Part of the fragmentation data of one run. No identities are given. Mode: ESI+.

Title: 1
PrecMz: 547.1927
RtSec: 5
mzs: [233.078, 337.103, 338.106]
intensities: [14, 100, 16]

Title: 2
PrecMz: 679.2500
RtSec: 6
mzs: [337.105, 338.108, 365.135, 366.139]
intensities: [46, 9, 100, 23]

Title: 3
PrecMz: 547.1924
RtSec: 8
mzs: [233.077, 337.104, 338.104]
intensities: [15, 100, 20]

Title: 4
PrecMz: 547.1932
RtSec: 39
mzs: [233.077, 337.103, 338.107, 339.111]
intensities: [16, 100, 19, 4]

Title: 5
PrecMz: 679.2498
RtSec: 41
mzs: [337.104, 338.106, 365.134, 366.139]
intensities: [49, 11, 100, 21]

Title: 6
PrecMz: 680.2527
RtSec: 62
mzs: [337.104, 338.107, 365.135, 366.136]
intensities: [54, 8, 100, 18]

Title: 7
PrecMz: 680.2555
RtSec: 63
mzs: [337.102, 338.104, 365.134, 366.137]
intensities: [48, 9, 100, 20]

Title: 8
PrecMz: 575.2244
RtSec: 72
mzs: [215.025, 233.077, 243.098, 259.095, 261.112, 289.055, 299.031, 310.900, 337.101, 338.101, 365.132, 365.229, 366.142, 373.083, 412.894, 416.008, 502.978, 504.786]
intensities: [5, 7, 6, 5, 32, 5, 6, 4, 71, 9, 100, 7, 31, 6, 6, 6, 6, 5]

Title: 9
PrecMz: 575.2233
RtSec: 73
mzs: [163.071, 233.077, 252.995, 261.105, 262.115, 337.105, 338.106, 339.116, 352.845, 359.771, 364.955, 365.136, 366.137, 366.179, 367.137, 381.121, 436.859, 518.341]
intensities: [6, 13, 6, 30, 6, 73, 15, 11, 5, 5, 7, 100, 18, 5, 8, 6, 5, 6]

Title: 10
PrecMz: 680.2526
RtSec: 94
mzs: [337.104, 338.108, 365.135, 366.136]
intensities: [50, 11, 100, 19]

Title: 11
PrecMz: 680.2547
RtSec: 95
mzs: [337.103, 338.107, 365.135, 366.140, 367.145]
intensities: [47, 12, 100, 21, 7]

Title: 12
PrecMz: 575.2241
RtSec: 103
mzs: [233.077, 261.107, 262.110, 263.118, 286.956, 337.105, 338.109, 365.132, 366.140, 409.808, 424.075, 427.005, 507.493]
intensities: [8, 19, 7, 7, 6, 100, 11, 74, 16, 5, 5, 5, 5]

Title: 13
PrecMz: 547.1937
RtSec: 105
mzs: [233.077, 234.089, 337.103, 338.107]
intensities: [13, 4, 100, 11]

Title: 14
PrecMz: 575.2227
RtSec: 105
mzs: [161.050, 183.100, 233.078, 261.109, 262.114, 276.858, 312.000, 313.092, 337.105, 338.107, 339.114, 340.108, 365.132, 366.138, 367.143, 369.217, 428.016, 456.980]
intensities: [4, 6, 4, 28, 5, 4, 5, 4, 100, 12, 4, 5, 89, 16, 4, 4, 5, 4]

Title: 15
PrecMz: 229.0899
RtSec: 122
mzs: [105.034, 123.076, 136.925, 142.083, 149.064, 151.893, 155.893, 157.071, 160.990, 167.131, 175.084, 197.010, 201.098, 201.852, 203.089, 215.022, 217.020, 220.924]
intensities: [100, 11, 9, 7, 25, 7, 8, 7, 12, 12, 8, 10, 14, 7, 8, 24, 7, 7]

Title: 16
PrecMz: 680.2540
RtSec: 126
mzs: [337.104, 338.109, 365.134, 366.140, 367.143]
intensities: [61, 11, 100, 23, 5]

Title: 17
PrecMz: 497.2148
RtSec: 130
mzs: [105.033, 183.100, 197.027, 261.111, 267.047, 312.960, 317.177, 333.148, 337.108, 338.105, 339.117, 343.924, 347.049, 470.048]
intensities: [8, 25, 6, 5, 8, 5, 6, 7, 100, 20, 9, 6, 6, 7]

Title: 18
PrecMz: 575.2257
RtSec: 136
mzs: [163.074, 261.107, 262.105, 280.919, 331.218, 337.017, 337.101, 338.111, 339.098, 365.136, 366.140, 367.136, 383.102, 388.150, 423.041, 435.093, 508.985, 556.258]
intensities: [6, 27, 9, 5, 4, 6, 95, 5, 12, 100, 33, 7, 5, 4, 6, 5, 7, 5]

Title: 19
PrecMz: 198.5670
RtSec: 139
mzs: [77.040, 81.020, 86.060, 95.046, 99.003, 101.028, 105.032, 109.063, 110.967, 115.979, 129.049, 137.050, 148.878, 151.031, 160.988, 167.995, 168.983, 173.043]
intensities: [36, 14, 16, 21, 12, 11, 100, 14, 11, 15, 12, 12, 12, 11, 16, 16, 11, 13]

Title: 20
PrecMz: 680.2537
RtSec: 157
mzs: [337.103, 338.107, 365.134, 366.138, 367.139]
intensities: [52, 13, 100, 27, 5]

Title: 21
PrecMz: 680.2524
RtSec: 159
mzs: [337.103, 338.107, 365.134, 366.138, 367.140]
intensities: [43, 10, 100, 23, 4]

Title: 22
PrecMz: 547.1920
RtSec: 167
mzs: [233.079, 337.103, 338.108]
intensities: [16, 100, 21]

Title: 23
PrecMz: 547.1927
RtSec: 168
mzs: [233.078, 337.104, 338.107]
intensities: [12, 100, 20]

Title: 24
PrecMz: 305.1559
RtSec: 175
mzs: [91.051, 115.051, 119.893, 127.074, 135.010, 136.029, 137.061, 142.031, 166.015, 175.041, 185.109, 189.995, 194.063, 196.135, 200.056, 242.042, 248.090, 305.154]
intensities: [8, 5, 7, 7, 10, 9, 12, 6, 7, 6, 9, 7, 8, 7, 9, 6, 6, 100]

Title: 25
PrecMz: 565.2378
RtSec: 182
mzs: [251.125, 252.129, 337.102, 338.108, 365.140]
intensities: [100, 14, 18, 7, 6]

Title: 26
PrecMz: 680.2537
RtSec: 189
mzs: [337.105, 338.106, 365.135, 366.136]
intensities: [36, 9, 100, 19]

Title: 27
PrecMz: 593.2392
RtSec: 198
mzs: [110.970, 160.991, 187.070, 251.127, 281.137, 283.149, 285.125, 303.105, 328.147, 332.092, 337.102, 338.107, 349.117, 365.132, 366.147, 374.996, 591.205, 593.235]
intensities: [10, 12, 10, 21, 46, 22, 13, 9, 11, 11, 100, 25, 17, 29, 11, 10, 10, 54]

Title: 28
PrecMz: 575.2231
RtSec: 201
mzs: [149.057, 233.075, 234.073, 247.084, 251.119, 257.008, 261.110, 262.107, 304.011, 307.125, 337.101, 338.108, 365.132, 366.065, 366.140, 392.987, 480.495, 575.216]
intensities: [6, 8, 5, 8, 5, 5, 63, 6, 5, 5, 100, 21, 89, 5, 24, 5, 5, 16]

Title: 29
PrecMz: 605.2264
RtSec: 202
mzs: [135.084, 145.083, 167.071, 207.098, 249.122, 261.111, 266.125, 267.155, 291.118, 293.136, 320.966, 337.099, 338.103, 347.138, 355.926, 365.133, 366.137, 444.103]
intensities: [8, 8, 7, 20, 8, 41, 9, 10, 11, 15, 10, 32, 8, 7, 11, 100, 28, 9]

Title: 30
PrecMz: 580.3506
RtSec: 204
mzs: [133.089, 202.066, 205.084, 207.097, 239.025, 265.141, 266.142, 267.118, 267.156, 275.085, 301.087, 321.945, 337.104, 338.106, 339.116, 365.143, 421.072, 523.284]
intensities: [5, 4, 5, 26, 6, 22, 14, 8, 37, 5, 4, 5, 100, 20, 5, 7, 4, 4]

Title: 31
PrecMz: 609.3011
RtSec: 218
mzs: [267.155, 268.159, 365.134]
intensities: [100, 14, 16]

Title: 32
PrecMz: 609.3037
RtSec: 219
mzs: [267.155, 268.159, 293.137, 337.103, 365.134]
intensities: [100, 16, 5, 8, 26]

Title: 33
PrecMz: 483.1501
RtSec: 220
mzs: [99.046, 139.035, 155.070, 163.073, 181.051, 182.050, 214.092, 227.160, 249.110, 267.154, 283.079, 283.117, 292.098, 325.091, 325.961, 334.142, 336.053, 445.785]
intensities: [8, 8, 16, 10, 100, 22, 9, 10, 9, 18, 9, 9, 11, 9, 9, 10, 9, 8]

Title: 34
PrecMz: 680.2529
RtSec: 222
mzs: [337.103, 338.108, 365.135, 366.139]
intensities: [53, 10, 100, 22]

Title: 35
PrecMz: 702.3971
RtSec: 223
mzs: [123.084, 133.085, 163.073, 184.078, 192.037, 237.164, 247.136, 268.973, 271.164, 337.103, 365.138, 389.089, 391.039, 391.099, 391.163, 480.068, 700.340, 702.396]
intensities: [16, 14, 40, 13, 17, 12, 12, 13, 14, 28, 51, 13, 13, 14, 12, 12, 14, 100]

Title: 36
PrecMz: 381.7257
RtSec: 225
mzs: [105.030, 129.071, 149.058, 173.067, 177.106, 213.091, 231.079, 231.106, 242.084, 275.010, 282.118, 305.122, 316.183, 335.143, 337.666, 340.127, 355.094, 379.170]
intensities: [40, 31, 100, 37, 44, 27, 25, 31, 25, 33, 33, 27, 27, 29, 29, 27, 26, 42]

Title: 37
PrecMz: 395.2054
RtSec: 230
mzs: [111.000, 129.011, 129.070, 169.051, 171.080, 177.053, 181.041, 206.090, 209.063, 217.112, 222.028, 224.095, 239.078, 248.934, 249.036, 260.024, 285.062, 395.203]
intensities: [8, 6, 7, 7, 7, 10, 13, 8, 7, 7, 6, 6, 7, 7, 7, 7, 9, 100]

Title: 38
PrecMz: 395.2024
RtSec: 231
mzs: [105.032, 107.048, 137.030, 137.061, 150.064, 162.994, 163.081, 203.062, 203.241, 206.027, 215.028, 225.148, 239.078, 245.119, 265.107, 277.094, 363.188, 395.205]
intensities: [9, 10, 13, 8, 10, 10, 11, 10, 9, 10, 8, 14, 11, 9, 10, 9, 10, 100]

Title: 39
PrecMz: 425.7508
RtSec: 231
mzs: [89.058, 133.084, 135.088, 142.097, 144.071, 167.071, 177.113, 180.988, 196.088, 218.077, 221.134, 225.110, 283.174, 288.098, 303.129, 349.183, 375.196, 387.192]
intensities: [27, 77, 18, 19, 24, 100, 57, 31, 30, 19, 20, 19, 28, 24, 19, 28, 22, 19]

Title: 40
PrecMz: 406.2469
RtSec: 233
mzs: [125.097, 133.091, 152.043, 178.114, 178.997, 225.142, 226.151, 242.071, 243.105, 245.090, 256.995, 272.149, 273.153, 285.054, 285.094, 329.164, 389.054, 404.191]
intensities: [8, 11, 11, 8, 8, 17, 10, 8, 8, 8, 8, 100, 22, 9, 8, 8, 8, 8]

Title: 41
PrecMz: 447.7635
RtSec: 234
mzs: [87.046, 89.058, 133.086, 134.090, 142.932, 149.060, 177.111, 181.047, 207.099, 221.136, 233.081, 261.035, 263.116, 265.140, 267.156, 283.176, 436.212, 445.232]
intensities: [21, 21, 82, 24, 19, 17, 100, 19, 18, 46, 26, 18, 27, 45, 67, 62, 17, 23]

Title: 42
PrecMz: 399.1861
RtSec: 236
mzs: [191.076, 193.070, 203.074, 211.086, 212.096, 229.091, 230.093, 231.090, 247.102, 248.102, 249.100, 381.174, 399.186]
intensities: [13, 18, 4, 33, 7, 100, 20, 18, 76, 10, 10, 12, 12]

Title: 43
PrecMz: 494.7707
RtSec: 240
mzs: [87.046, 107.049, 133.065, 133.084, 177.111, 221.082, 221.138, 249.108, 267.052, 281.154, 283.087, 283.175, 285.069, 309.190, 337.104, 460.151, 491.762, 494.768]
intensities: [10, 28, 12, 36, 9, 12, 12, 9, 9, 10, 8, 11, 23, 9, 13, 10, 18, 100]

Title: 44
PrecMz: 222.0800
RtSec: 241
mzs: [77.037, 101.023, 105.034, 106.038, 121.033, 145.011, 149.057, 163.023, 164.025, 173.021, 181.035, 182.033, 189.037, 199.045, 200.047, 201.043, 207.053, 209.053]
intensities: [7, 5, 62, 17, 7, 5, 22, 11, 5, 7, 35, 9, 7, 100, 35, 13, 9, 5]

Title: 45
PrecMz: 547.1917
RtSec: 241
mzs: [181.048, 233.077, 337.103, 338.106]
intensities: [6, 12, 100, 19]

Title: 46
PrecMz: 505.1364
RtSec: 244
mzs: [160.991, 179.001, 197.012, 215.022, 216.025, 233.032, 233.078, 249.042, 267.053, 268.059, 285.063, 286.067, 293.136, 295.048, 295.147, 296.052, 313.060, 314.060]
intensities: [17, 15, 33, 100, 11, 7, 14, 20, 69, 8, 100, 17, 9, 80, 19, 10, 70, 8]

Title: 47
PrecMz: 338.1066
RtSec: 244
mzs: [105.034, 106.035, 149.059, 160.991, 179.000, 181.037, 197.011, 198.015, 199.043, 207.053, 215.022, 216.026, 217.024, 219.014, 233.035, 267.054, 285.060, 286.066]
intensities: [80, 17, 14, 31, 33, 13, 50, 11, 10, 8, 100, 30, 8, 13, 9, 13, 19, 9]

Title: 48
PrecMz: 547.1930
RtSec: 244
mzs: [233.077, 337.103, 338.107]
intensities: [15, 100, 22]

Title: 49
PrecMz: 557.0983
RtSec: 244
mzs: [133.085, 177.111, 215.022, 249.044, 251.091, 267.052, 285.062, 347.007, 348.017, 349.161, 349.196, 365.018, 366.023, 367.019]
intensities: [8, 5, 7, 7, 4, 26, 38, 36, 6, 5, 6, 100, 9, 6]

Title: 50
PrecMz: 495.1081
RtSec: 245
mzs: [151.037, 160.990, 163.029, 179.001, 181.045, 197.011, 215.021, 233.034, 249.042, 250.041, 267.052, 283.140, 285.063, 286.068, 287.014, 287.062, 303.033, 305.029]
intensities: [9, 21, 6, 17, 17, 27, 100, 9, 29, 7, 63, 6, 78, 10, 8, 7, 28, 6]

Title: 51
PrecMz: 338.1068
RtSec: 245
mzs: [105.034, 106.035, 149.060, 160.992, 163.027, 179.002, 181.035, 197.010, 199.043, 200.052, 202.015, 207.053, 215.022, 216.022, 225.061, 233.036, 249.045, 267.060]
intensities: [86, 47, 19, 43, 13, 42, 17, 27, 19, 11, 11, 11, 100, 28, 34, 17, 11, 10]

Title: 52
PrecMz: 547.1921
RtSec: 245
mzs: [233.077, 337.103, 338.105]
intensities: [18, 100, 22]

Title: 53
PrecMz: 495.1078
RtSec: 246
mzs: [151.039, 153.053, 160.990, 179.000, 185.080, 197.012, 215.021, 216.025, 237.086, 249.042, 267.051, 279.138, 285.020, 285.062, 297.146, 298.151, 303.032, 304.037]
intensities: [40, 24, 25, 29, 22, 32, 57, 15, 25, 16, 51, 34, 15, 100, 12, 13, 17, 14]

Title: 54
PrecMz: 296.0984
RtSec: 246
mzs: [105.033, 149.061, 160.992, 179.003, 180.060, 197.011, 211.074, 215.022, 216.029, 217.067, 223.073, 233.032, 237.060, 237.091, 238.094, 249.157, 279.138, 285.060]
intensities: [12, 11, 23, 22, 11, 51, 15, 100, 12, 12, 17, 13, 12, 36, 16, 14, 17, 27]

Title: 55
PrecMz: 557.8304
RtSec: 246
mzs: [89.058, 117.092, 133.087, 134.092, 144.082, 177.112, 178.116, 188.099, 221.138, 233.078, 283.174, 347.012, 349.158, 349.203, 351.179, 351.212, 365.018, 366.021]
intensities: [31, 8, 100, 16, 10, 52, 9, 7, 18, 7, 21, 20, 14, 9, 11, 10, 71, 14]

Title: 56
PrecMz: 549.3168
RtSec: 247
mzs: [233.078, 337.103, 338.107]
intensities: [11, 100, 30]

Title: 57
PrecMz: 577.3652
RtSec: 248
mzs: [133.086, 177.112, 221.137, 233.076, 261.109, 337.104, 365.135, 366.138]
intensities: [14, 15, 4, 11, 4, 13, 100, 25]

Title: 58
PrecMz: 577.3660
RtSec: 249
mzs: [177.114, 233.075, 261.109, 263.085, 337.103, 338.104, 365.135, 366.137]
intensities: [4, 8, 10, 7, 38, 8, 100, 32]

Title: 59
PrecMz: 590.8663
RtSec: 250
mzs: [87.048, 131.067, 133.086, 135.097, 175.103, 177.110, 221.137, 245.153, 277.100, 277.141, 279.158, 283.177, 337.103, 351.215, 353.145, 365.134, 421.157, 546.095]
intensities: [10, 11, 100, 8, 8, 70, 13, 8, 20, 20, 10, 18, 65, 11, 8, 42, 15, 8]

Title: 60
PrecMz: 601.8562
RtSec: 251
mzs: [89.058, 97.031, 133.087, 144.078, 177.109, 181.054, 188.111, 221.133, 222.142, 261.109, 281.156, 283.169, 289.140, 337.111, 338.115, 353.211, 365.134, 407.062]
intensities: [14, 8, 52, 13, 30, 10, 8, 15, 8, 11, 9, 10, 14, 25, 13, 9, 100, 9]

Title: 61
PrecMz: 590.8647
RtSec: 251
mzs: [133.085, 163.076, 177.111, 199.124, 239.164, 277.105, 277.141, 278.109, 280.161, 283.176, 335.185, 337.103, 360.185, 365.132, 366.136, 546.198, 588.330, 589.320]
intensities: [42, 7, 19, 7, 7, 100, 15, 13, 9, 6, 7, 53, 6, 69, 13, 7, 9, 10]

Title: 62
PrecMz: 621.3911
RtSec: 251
mzs: [133.085, 144.079, 166.091, 175.096, 177.113, 188.100, 210.118, 219.122, 221.138, 243.151, 277.103, 278.107, 283.172, 305.132, 307.150, 309.169, 337.109, 365.132]
intensities: [100, 11, 10, 11, 71, 12, 10, 11, 38, 9, 68, 13, 22, 11, 20, 8, 22, 30]

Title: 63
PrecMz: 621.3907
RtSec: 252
mzs: [89.060, 133.087, 155.100, 166.088, 177.112, 221.139, 233.072, 239.147, 277.104, 278.108, 281.156, 283.174, 305.136, 327.188, 337.105, 365.136, 366.142, 392.077]
intensities: [6, 35, 13, 7, 26, 9, 9, 7, 100, 8, 8, 16, 8, 6, 34, 11, 6, 6]

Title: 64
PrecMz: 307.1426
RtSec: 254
mzs: [155.037, 173.047, 191.059, 209.068, 210.073, 227.081]
intensities: [12, 13, 32, 100, 6, 13]

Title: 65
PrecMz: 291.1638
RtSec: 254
mzs: [139.061, 157.072, 175.080, 176.084, 177.076, 191.060, 193.091, 194.095, 195.092, 209.071, 215.020, 231.108, 233.108, 273.153, 274.156, 275.154]
intensities: [4, 8, 22, 6, 8, 5, 100, 16, 7, 14, 6, 8, 6, 4, 5, 5]

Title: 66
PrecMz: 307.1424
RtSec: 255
mzs: [155.039, 173.046, 191.059, 209.069, 210.072, 227.081]
intensities: [7, 8, 30, 100, 9, 12]

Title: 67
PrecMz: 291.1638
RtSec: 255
mzs: [119.048, 155.044, 157.069, 175.082, 183.010, 191.056, 193.091, 194.091, 195.094, 197.010, 201.043, 209.071, 210.075, 213.091, 231.106, 233.099, 260.016, 273.150]
intensities: [5, 6, 5, 28, 5, 10, 100, 12, 17, 13, 5, 23, 5, 6, 15, 8, 7, 10]

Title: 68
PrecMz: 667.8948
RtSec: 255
mzs: [133.085, 177.111, 188.103, 221.139, 232.128, 265.163, 274.172, 325.209, 327.194, 337.106, 349.188, 351.174, 351.212, 353.080, 353.150, 365.134, 611.315, 667.901]
intensities: [100, 53, 25, 18, 23, 17, 13, 14, 15, 52, 22, 18, 23, 12, 13, 44, 14, 18]

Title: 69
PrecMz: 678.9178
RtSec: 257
mzs: [337.104, 338.106, 365.135, 366.137]
intensities: [49, 12, 100, 18]

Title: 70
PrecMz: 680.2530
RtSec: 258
mzs: [337.104, 338.106, 365.136, 366.138]
intensities: [49, 10, 100, 19]

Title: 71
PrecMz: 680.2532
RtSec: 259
mzs: [337.104, 338.107, 365.135, 366.140]
intensities: [44, 13, 100, 23]

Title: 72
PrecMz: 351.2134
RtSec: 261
mzs: [105.032, 108.091, 123.058, 131.084, 141.016, 149.057, 198.152, 205.088, 205.126, 215.022, 229.153, 232.042, 235.079, 251.072, 267.127, 293.176, 349.198, 351.213]
intensities: [16, 7, 9, 14, 7, 11, 7, 9, 17, 18, 8, 8, 8, 7, 7, 8, 28, 100]

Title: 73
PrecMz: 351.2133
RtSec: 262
mzs: [105.033, 105.057, 106.033, 122.087, 123.041, 127.076, 149.058, 177.057, 184.042, 209.066, 215.024, 239.100, 249.089, 265.067, 333.203, 334.203, 349.194, 351.212]
intensities: [6, 4, 4, 4, 4, 5, 5, 4, 4, 4, 13, 4, 5, 4, 15, 4, 8, 100]

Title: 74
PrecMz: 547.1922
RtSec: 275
mzs: [233.077, 337.103, 338.106]
intensities: [11, 100, 23]

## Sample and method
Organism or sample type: Homo sapiens
Instrument: maXis
Study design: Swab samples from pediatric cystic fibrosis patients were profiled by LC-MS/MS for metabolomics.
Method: maXis LC-MS/MS
Clinical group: pediatric cystic fibrosis
Dataset: Pediatric CF samples
Accession: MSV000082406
